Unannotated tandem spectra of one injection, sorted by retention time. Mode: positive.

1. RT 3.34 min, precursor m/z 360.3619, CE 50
58.065 = 44.7 / 74.052 = 27.8 / 91.054 = 100.0 / 105.991 = 30.9 / 279.242 = 29.9 / 360.364 = 60.9

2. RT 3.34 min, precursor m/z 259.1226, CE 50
60.536 = 24.6 / 94.730 = 27.9 / 108.498 = 28.4 / 167.073 = 100.0 / 196.480 = 28.6 / 217.329 = 23.9 / 254.580 = 25.8 / 259.121 = 40.6

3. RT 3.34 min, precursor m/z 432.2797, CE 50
80.928 = 91.7 / 167.001 = 100.0 / 236.248 = 97.1 / 322.209 = 98.4

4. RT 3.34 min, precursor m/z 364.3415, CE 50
53.951 = 93.3 / 70.982 = 95.6 / 170.908 = 100.0 / 219.214 = 99.8 / 341.785 = 99.3

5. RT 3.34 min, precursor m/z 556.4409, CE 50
75.946 = 91.1 / 89.060 = 100.0 / 159.114 = 77.7 / 208.265 = 88.0 / 386.181 = 94.6 / 389.820 = 80.6

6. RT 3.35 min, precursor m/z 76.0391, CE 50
49.588 = 18.0 / 56.555 = 19.5 / 72.584 = 15.7 / 76.039 = 100.0

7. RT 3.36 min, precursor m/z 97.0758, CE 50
84.608 = 7.8 / 97.076 = 100.0

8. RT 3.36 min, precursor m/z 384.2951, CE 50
64.551 = 75.4 / 85.441 = 75.4 / 91.727 = 83.0 / 98.703 = 76.5 / 119.414 = 88.8 / 120.677 = 83.7 / 254.987 = 100.0 / 290.002 = 92.1

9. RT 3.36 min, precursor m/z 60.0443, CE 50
42.034 = 1.2 / 43.018 = 29.9 / 60.044 = 100.0

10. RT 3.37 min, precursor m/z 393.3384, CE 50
87.019 = 9.3 / 93.928 = 9.3 / 133.105 = 9.7 / 145.860 = 9.9 / 178.171 = 9.5 / 250.161 = 14.7 / 251.167 = 22.4 / 322.252 = 100.0

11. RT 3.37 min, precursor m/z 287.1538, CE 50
81.070 = 21.9 / 88.919 = 16.0 / 97.005 = 40.1 / 177.067 = 86.8 / 180.081 = 100.0 / 181.089 = 26.7

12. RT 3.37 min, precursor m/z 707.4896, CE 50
162.134 = 82.6 / 229.031 = 100.0

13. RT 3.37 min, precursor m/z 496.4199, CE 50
88.001 = 86.7 / 89.060 = 89.4 / 120.829 = 100.0 / 163.700 = 90.1 / 208.519 = 81.7

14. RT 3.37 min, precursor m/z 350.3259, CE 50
61.517 = 90.2 / 62.678 = 80.5 / 96.058 = 94.8 / 102.083 = 87.4 / 157.368 = 100.0

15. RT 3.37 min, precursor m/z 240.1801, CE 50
58.154 = 78.0 / 90.491 = 74.7 / 117.825 = 74.7 / 145.089 = 100.0

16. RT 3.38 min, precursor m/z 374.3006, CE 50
121.615 = 92.8 / 309.439 = 100.0

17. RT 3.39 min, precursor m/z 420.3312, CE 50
171.139 = 100.0 / 195.249 = 70.0 / 270.298 = 72.1 / 290.999 = 71.2

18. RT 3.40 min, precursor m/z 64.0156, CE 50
42.498 = 100.0 / 51.779 = 93.5 / 53.863 = 88.7 / 59.432 = 86.6

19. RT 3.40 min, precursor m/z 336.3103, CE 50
94.015 = 79.9 / 95.024 = 85.4 / 207.223 = 100.0 / 230.192 = 89.8

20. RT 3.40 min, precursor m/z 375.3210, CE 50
75.275 = 82.7 / 100.644 = 79.2 / 129.596 = 100.0 / 133.711 = 78.4 / 312.559 = 83.9

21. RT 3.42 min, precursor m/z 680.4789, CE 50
92.103 = 87.6 / 148.144 = 81.1 / 173.139 = 74.5 / 655.763 = 100.0

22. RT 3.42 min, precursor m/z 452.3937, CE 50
56.724 = 87.7 / 87.322 = 85.5 / 125.947 = 100.0 / 159.259 = 92.5 / 166.784 = 86.9 / 184.426 = 93.9 / 246.996 = 88.9

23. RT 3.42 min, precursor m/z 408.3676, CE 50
54.092 = 79.9 / 74.665 = 94.6 / 83.820 = 93.0 / 106.548 = 95.2 / 123.980 = 88.3 / 176.299 = 98.7 / 404.738 = 100.0

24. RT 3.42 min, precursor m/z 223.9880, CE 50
55.971 = 88.6 / 94.894 = 100.0 / 115.022 = 95.9 / 120.163 = 91.0

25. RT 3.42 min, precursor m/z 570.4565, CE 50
89.059 = 100.0 / 133.086 = 64.6 / 248.772 = 53.8 / 536.170 = 56.7

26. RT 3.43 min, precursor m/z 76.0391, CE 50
41.712 = 31.3 / 42.589 = 27.7 / 76.039 = 100.0

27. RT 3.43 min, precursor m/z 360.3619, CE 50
75.948 = 21.1 / 82.158 = 21.6 / 85.181 = 22.2 / 91.054 = 100.0 / 102.155 = 25.2 / 360.367 = 55.5

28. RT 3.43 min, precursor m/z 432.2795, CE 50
50.061 = 78.0 / 50.353 = 85.6 / 93.637 = 100.0 / 131.783 = 95.6 / 152.313 = 79.2 / 357.167 = 84.8

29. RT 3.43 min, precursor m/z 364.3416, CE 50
52.973 = 78.0 / 57.926 = 96.3 / 62.957 = 92.6 / 99.037 = 100.0 / 100.003 = 87.3 / 122.122 = 78.4

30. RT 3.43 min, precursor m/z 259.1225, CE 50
133.038 = 24.2 / 167.073 = 100.0

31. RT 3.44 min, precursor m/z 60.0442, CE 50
42.034 = 0.9 / 43.018 = 30.6 / 60.044 = 100.0

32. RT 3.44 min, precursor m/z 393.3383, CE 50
52.091 = 10.2 / 52.401 = 10.6 / 57.461 = 10.9 / 94.522 = 15.2 / 99.738 = 11.5 / 250.160 = 12.5 / 251.167 = 22.0 / 322.254 = 100.0

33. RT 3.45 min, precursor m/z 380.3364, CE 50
55.935 = 96.5 / 95.010 = 90.7 / 263.296 = 91.5 / 310.368 = 92.3 / 357.766 = 100.0

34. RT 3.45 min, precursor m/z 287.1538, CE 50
81.070 = 12.6 / 97.005 = 32.4 / 136.887 = 13.8 / 177.068 = 50.3 / 180.081 = 100.0 / 181.089 = 26.0

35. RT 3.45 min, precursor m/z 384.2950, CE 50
50.902 = 84.3 / 59.049 = 100.0 / 110.556 = 80.3 / 165.425 = 80.1 / 324.989 = 86.0

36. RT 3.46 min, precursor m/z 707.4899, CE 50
139.769 = 97.2 / 208.277 = 90.3 / 348.649 = 100.0 / 458.541 = 96.5 / 507.538 = 84.2 / 639.937 = 95.5

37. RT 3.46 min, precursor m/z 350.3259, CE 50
77.172 = 84.6 / 219.528 = 93.4 / 231.082 = 77.6 / 245.786 = 89.6 / 282.990 = 100.0 / 298.641 = 85.2

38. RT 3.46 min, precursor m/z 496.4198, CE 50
53.422 = 57.1 / 84.253 = 57.8 / 89.060 = 100.0 / 89.603 = 66.8 / 356.586 = 72.1 / 400.008 = 61.5

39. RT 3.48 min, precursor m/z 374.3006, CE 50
52.150 = 86.2 / 69.774 = 75.1 / 94.057 = 79.3 / 127.343 = 87.0 / 141.374 = 90.7 / 150.733 = 93.4 / 175.678 = 100.0 / 190.172 = 82.9 / 222.930 = 85.7

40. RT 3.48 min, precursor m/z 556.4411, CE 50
170.234 = 85.4 / 391.345 = 100.0

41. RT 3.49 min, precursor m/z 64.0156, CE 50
40.324 = 69.0 / 40.791 = 100.0 / 43.656 = 89.9 / 46.576 = 92.8 / 54.865 = 93.3

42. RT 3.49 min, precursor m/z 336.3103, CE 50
54.894 = 81.6 / 57.070 = 89.7 / 57.960 = 75.8 / 159.095 = 93.6 / 252.187 = 100.0

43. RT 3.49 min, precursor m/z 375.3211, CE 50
57.253 = 89.2 / 78.301 = 92.1 / 222.110 = 98.6 / 283.260 = 100.0

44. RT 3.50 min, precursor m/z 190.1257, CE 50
57.070 = 100.0 / 73.232 = 75.9 / 106.473 = 85.0 / 174.969 = 79.0

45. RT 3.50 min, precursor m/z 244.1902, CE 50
67.175 = 89.5 / 73.547 = 78.0 / 142.234 = 87.0 / 177.289 = 89.4 / 216.139 = 85.7 / 218.984 = 100.0

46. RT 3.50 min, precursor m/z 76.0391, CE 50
43.509 = 25.7 / 47.606 = 29.5 / 76.039 = 100.0

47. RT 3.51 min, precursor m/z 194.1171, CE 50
58.065 = 27.1 / 82.115 = 15.7 / 135.044 = 100.0 / 194.118 = 67.9

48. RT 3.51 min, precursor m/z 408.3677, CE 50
172.984 = 100.0 / 254.757 = 89.0

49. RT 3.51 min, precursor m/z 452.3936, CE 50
89.060 = 100.0 / 120.087 = 79.8

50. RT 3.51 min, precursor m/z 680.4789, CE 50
73.698 = 83.9 / 211.969 = 91.8 / 524.882 = 100.0

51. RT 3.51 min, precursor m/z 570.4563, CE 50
97.341 = 100.0 / 136.067 = 85.8 / 146.887 = 88.4 / 220.459 = 93.4 / 354.733 = 98.0

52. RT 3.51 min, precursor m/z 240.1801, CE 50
51.126 = 86.2 / 51.488 = 88.2 / 54.964 = 80.0 / 63.264 = 83.0 / 65.471 = 80.2 / 67.476 = 77.2 / 112.563 = 100.0

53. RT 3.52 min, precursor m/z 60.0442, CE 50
42.034 = 1.1 / 43.018 = 30.4 / 60.044 = 100.0

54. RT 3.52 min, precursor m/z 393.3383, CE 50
90.013 = 10.6 / 247.776 = 10.9 / 250.163 = 10.9 / 251.166 = 15.4 / 322.253 = 100.0

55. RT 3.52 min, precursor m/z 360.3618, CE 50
58.065 = 47.4 / 91.054 = 100.0 / 242.989 = 26.7 / 360.358 = 68.9

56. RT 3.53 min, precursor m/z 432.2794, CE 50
62.857 = 75.4 / 63.473 = 72.8 / 66.872 = 80.6 / 94.159 = 100.0 / 234.949 = 90.8

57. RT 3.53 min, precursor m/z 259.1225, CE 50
68.977 = 30.0 / 69.932 = 27.9 / 73.031 = 26.8 / 167.072 = 100.0 / 259.122 = 53.1

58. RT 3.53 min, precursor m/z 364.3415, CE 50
55.832 = 81.6 / 64.414 = 84.8 / 98.473 = 94.6 / 100.655 = 84.7 / 108.394 = 93.9 / 115.233 = 87.6 / 133.913 = 100.0 / 147.215 = 81.2 / 157.303 = 87.5 / 269.782 = 87.5

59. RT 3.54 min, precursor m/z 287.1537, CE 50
97.005 = 36.2 / 99.081 = 25.1 / 107.966 = 16.4 / 111.889 = 15.4 / 177.068 = 67.8 / 180.081 = 100.0 / 181.087 = 26.5

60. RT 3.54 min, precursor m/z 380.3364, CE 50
55.981 = 78.7 / 68.550 = 85.4 / 77.311 = 79.8 / 85.159 = 97.4 / 138.104 = 100.0 / 187.075 = 85.4 / 195.467 = 78.9 / 214.414 = 96.4

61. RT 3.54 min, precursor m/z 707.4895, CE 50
224.757 = 82.0 / 436.078 = 78.9 / 590.946 = 100.0 / 615.336 = 71.6 / 679.556 = 86.3

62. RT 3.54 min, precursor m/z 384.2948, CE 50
58.930 = 49.9 / 59.049 = 100.0 / 61.022 = 52.3 / 82.209 = 52.7 / 89.577 = 51.1 / 96.425 = 57.8 / 157.643 = 50.7 / 165.786 = 66.9 / 169.498 = 60.7 / 252.444 = 56.5

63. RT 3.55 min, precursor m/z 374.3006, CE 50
54.713 = 79.7 / 62.750 = 86.3 / 77.864 = 85.7 / 107.078 = 75.4 / 130.772 = 80.0 / 180.598 = 100.0 / 194.159 = 80.4 / 240.333 = 83.7

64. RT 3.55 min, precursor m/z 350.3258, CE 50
87.890 = 81.5 / 108.880 = 94.0 / 143.496 = 83.1 / 225.616 = 100.0

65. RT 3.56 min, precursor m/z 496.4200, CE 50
82.281 = 79.5 / 89.060 = 100.0 / 318.436 = 85.7 / 389.246 = 82.5

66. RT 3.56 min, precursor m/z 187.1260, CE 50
44.900 = 48.2 / 63.093 = 56.3 / 94.089 = 74.9 / 118.967 = 62.5 / 119.975 = 100.0

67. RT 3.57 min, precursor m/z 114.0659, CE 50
44.049 = 100.0 / 68.049 = 21.5 / 114.066 = 82.6

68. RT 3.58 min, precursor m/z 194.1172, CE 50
58.065 = 35.0 / 107.049 = 25.1 / 135.044 = 100.0 / 194.116 = 61.8

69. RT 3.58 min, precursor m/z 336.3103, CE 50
63.496 = 95.0 / 124.782 = 83.4 / 179.227 = 94.9 / 280.193 = 100.0 / 318.842 = 94.2

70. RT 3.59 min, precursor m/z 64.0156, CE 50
43.650 = 94.6 / 47.614 = 100.0

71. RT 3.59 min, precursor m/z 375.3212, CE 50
110.054 = 79.6 / 155.981 = 96.1 / 183.654 = 100.0 / 225.340 = 79.9

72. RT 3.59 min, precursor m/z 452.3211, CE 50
51.214 = 46.3 / 61.184 = 43.0 / 89.060 = 100.0 / 124.300 = 40.6 / 269.404 = 41.0

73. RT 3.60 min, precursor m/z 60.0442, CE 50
42.034 = 1.1 / 43.018 = 30.8 / 60.044 = 100.0

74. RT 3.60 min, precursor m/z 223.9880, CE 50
71.570 = 89.2 / 107.961 = 86.3 / 160.739 = 81.3 / 164.185 = 100.0 / 173.580 = 91.2 / 181.471 = 93.2

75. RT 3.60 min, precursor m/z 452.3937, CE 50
57.973 = 90.3 / 65.521 = 93.9 / 148.598 = 84.7 / 170.857 = 100.0

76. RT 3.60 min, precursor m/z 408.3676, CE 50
68.411 = 65.8 / 72.869 = 74.9 / 74.249 = 69.2 / 105.195 = 76.0 / 130.316 = 66.3 / 138.635 = 100.0 / 193.505 = 76.0 / 303.346 = 87.5

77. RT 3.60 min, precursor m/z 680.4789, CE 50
136.101 = 99.1 / 213.913 = 88.8 / 499.286 = 92.0 / 607.245 = 100.0

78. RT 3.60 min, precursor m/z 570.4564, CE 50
69.454 = 100.0 / 81.233 = 85.1 / 89.060 = 92.0 / 310.459 = 82.9 / 326.180 = 94.4

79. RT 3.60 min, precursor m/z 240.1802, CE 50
52.072 = 97.3 / 59.359 = 100.0 / 74.168 = 99.1 / 85.932 = 88.1 / 225.742 = 90.7

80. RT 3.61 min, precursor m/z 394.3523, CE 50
134.097 = 57.7 / 213.861 = 43.0 / 323.257 = 100.0 / 394.346 = 76.9

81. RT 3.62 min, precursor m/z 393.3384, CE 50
63.883 = 11.3 / 84.956 = 12.9 / 236.146 = 13.7 / 250.159 = 17.3 / 251.168 = 29.1 / 322.253 = 100.0

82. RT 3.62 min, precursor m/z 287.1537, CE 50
81.070 = 18.9 / 97.005 = 25.5 / 111.020 = 15.0 / 120.913 = 14.4 / 132.999 = 17.5 / 177.068 = 67.2 / 180.080 = 100.0 / 181.088 = 27.1 / 270.139 = 14.1

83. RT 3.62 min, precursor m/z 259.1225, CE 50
57.123 = 22.4 / 120.092 = 26.4 / 167.073 = 100.0 / 259.123 = 48.3

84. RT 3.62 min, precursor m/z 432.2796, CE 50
61.075 = 100.0 / 81.926 = 86.6 / 142.166 = 81.1 / 373.369 = 80.2

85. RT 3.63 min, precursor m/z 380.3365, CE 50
53.090 = 67.2 / 63.622 = 66.5 / 79.315 = 66.6 / 81.283 = 73.4 / 94.495 = 76.6 / 228.427 = 100.0

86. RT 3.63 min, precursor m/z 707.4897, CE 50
282.080 = 92.1 / 463.499 = 88.1 / 691.171 = 100.0

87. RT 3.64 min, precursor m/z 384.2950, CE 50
59.049 = 100.0 / 94.170 = 43.5 / 206.488 = 44.5 / 245.244 = 50.0 / 274.741 = 52.6

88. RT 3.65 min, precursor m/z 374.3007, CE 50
68.672 = 98.3 / 80.508 = 79.8 / 112.434 = 93.6 / 130.993 = 82.8 / 157.653 = 86.7 / 361.157 = 100.0

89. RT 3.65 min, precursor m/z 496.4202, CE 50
68.090 = 74.2 / 89.059 = 100.0 / 143.094 = 83.2 / 176.004 = 96.5 / 201.228 = 78.1

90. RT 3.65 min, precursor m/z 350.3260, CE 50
63.089 = 93.8 / 66.758 = 86.7 / 77.118 = 92.9 / 103.722 = 91.8 / 118.391 = 94.2 / 189.459 = 97.8 / 279.933 = 100.0

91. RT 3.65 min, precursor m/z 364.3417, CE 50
50.014 = 97.3 / 52.263 = 91.5 / 68.704 = 97.3 / 136.446 = 97.9 / 150.044 = 100.0

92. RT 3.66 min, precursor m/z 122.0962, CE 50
84.852 = 6.1 / 122.096 = 100.0

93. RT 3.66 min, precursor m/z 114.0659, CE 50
44.049 = 100.0 / 60.992 = 19.0 / 62.970 = 19.4 / 105.113 = 19.0 / 114.066 = 83.0

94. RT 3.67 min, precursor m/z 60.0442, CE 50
42.034 = 1.2 / 43.018 = 30.3 / 60.044 = 100.0

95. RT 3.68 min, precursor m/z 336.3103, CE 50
59.919 = 80.3 / 60.052 = 87.2 / 94.089 = 100.0 / 109.942 = 93.1 / 117.973 = 90.6 / 266.099 = 85.6 / 270.183 = 90.3 / 313.885 = 94.2

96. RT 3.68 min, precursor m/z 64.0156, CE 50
40.925 = 90.4 / 60.161 = 100.0

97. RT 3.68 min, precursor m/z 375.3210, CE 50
65.498 = 79.5 / 72.776 = 79.6 / 93.792 = 89.5 / 115.721 = 70.8 / 137.093 = 90.4 / 147.511 = 75.3 / 229.781 = 77.5 / 286.287 = 100.0

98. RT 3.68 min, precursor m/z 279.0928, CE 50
88.488 = 100.0 / 250.925 = 88.1 / 252.912 = 90.9

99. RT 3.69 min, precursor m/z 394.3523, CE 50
79.919 = 43.2 / 214.918 = 45.0 / 323.257 = 100.0

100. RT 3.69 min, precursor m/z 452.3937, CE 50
50.343 = 53.7 / 55.406 = 66.0 / 62.376 = 70.6 / 84.542 = 55.3 / 89.060 = 100.0 / 95.508 = 60.4 / 107.291 = 58.3 / 189.032 = 64.4

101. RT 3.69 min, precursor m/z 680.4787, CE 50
88.007 = 91.3 / 264.967 = 93.6 / 268.167 = 96.3 / 358.169 = 95.8 / 508.208 = 100.0

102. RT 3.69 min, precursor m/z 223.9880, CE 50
56.291 = 84.0 / 58.150 = 84.3 / 61.769 = 80.0 / 97.936 = 100.0 / 102.114 = 82.7 / 144.433 = 94.1

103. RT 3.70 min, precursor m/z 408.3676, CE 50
56.409 = 100.0 / 62.467 = 90.0 / 66.615 = 100.0 / 69.425 = 100.0 / 73.212 = 96.1 / 309.529 = 91.7

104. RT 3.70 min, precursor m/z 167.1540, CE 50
41.037 = 32.3 / 46.044 = 32.4 / 92.878 = 38.2 / 135.908 = 39.9 / 167.154 = 100.0

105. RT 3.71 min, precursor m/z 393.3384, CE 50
77.080 = 10.2 / 161.895 = 10.1 / 181.949 = 9.2 / 250.161 = 17.8 / 251.167 = 14.0 / 322.252 = 100.0 / 322.290 = 11.5

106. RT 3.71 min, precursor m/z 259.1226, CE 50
63.494 = 23.0 / 72.267 = 18.4 / 102.854 = 21.1 / 126.129 = 20.8 / 167.073 = 100.0 / 182.351 = 19.7

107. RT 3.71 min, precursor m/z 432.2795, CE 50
67.033 = 92.6 / 71.976 = 98.6 / 107.015 = 91.6 / 132.883 = 98.3 / 160.982 = 97.7 / 271.121 = 100.0 / 292.804 = 90.5 / 309.228 = 90.5 / 395.898 = 96.7 / 401.761 = 94.6

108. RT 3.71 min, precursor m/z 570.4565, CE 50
70.083 = 73.6 / 89.059 = 100.0 / 95.985 = 70.4 / 170.819 = 63.9 / 202.056 = 68.6 / 451.783 = 67.8

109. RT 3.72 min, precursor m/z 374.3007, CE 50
50.544 = 79.6 / 69.653 = 91.2 / 87.527 = 93.3 / 107.577 = 83.5 / 133.386 = 93.5 / 241.915 = 100.0 / 345.751 = 96.6

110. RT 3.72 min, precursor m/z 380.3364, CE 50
59.827 = 96.3 / 62.565 = 88.5 / 67.055 = 87.7 / 125.206 = 93.3 / 259.260 = 100.0

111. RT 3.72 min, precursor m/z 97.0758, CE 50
55.225 = 8.0 / 97.076 = 100.0

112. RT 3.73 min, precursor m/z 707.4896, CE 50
111.969 = 83.0 / 166.056 = 100.0 / 346.911 = 82.2 / 416.014 = 86.0 / 499.811 = 87.9 / 519.165 = 91.7

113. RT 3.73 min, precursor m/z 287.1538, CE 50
90.929 = 14.1 / 97.005 = 33.2 / 99.080 = 18.0 / 177.066 = 70.5 / 180.081 = 100.0 / 181.087 = 16.4 / 249.960 = 15.1

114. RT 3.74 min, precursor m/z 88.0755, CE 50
70.065 = 29.1 / 88.076 = 100.0

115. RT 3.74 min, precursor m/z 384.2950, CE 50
59.049 = 100.0 / 68.085 = 84.4 / 106.889 = 93.6 / 213.846 = 93.6 / 368.787 = 85.9

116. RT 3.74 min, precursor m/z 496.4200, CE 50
89.060 = 95.0 / 120.209 = 83.2 / 303.928 = 100.0

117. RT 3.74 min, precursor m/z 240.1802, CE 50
67.056 = 90.1 / 68.141 = 93.7 / 75.554 = 97.2 / 120.037 = 95.7 / 168.381 = 100.0 / 221.903 = 91.5

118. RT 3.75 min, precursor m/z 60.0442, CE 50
42.034 = 1.0 / 43.018 = 30.7 / 60.044 = 100.0

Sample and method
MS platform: Thermo Orbitrap Exploris 240
Run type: blank
Title: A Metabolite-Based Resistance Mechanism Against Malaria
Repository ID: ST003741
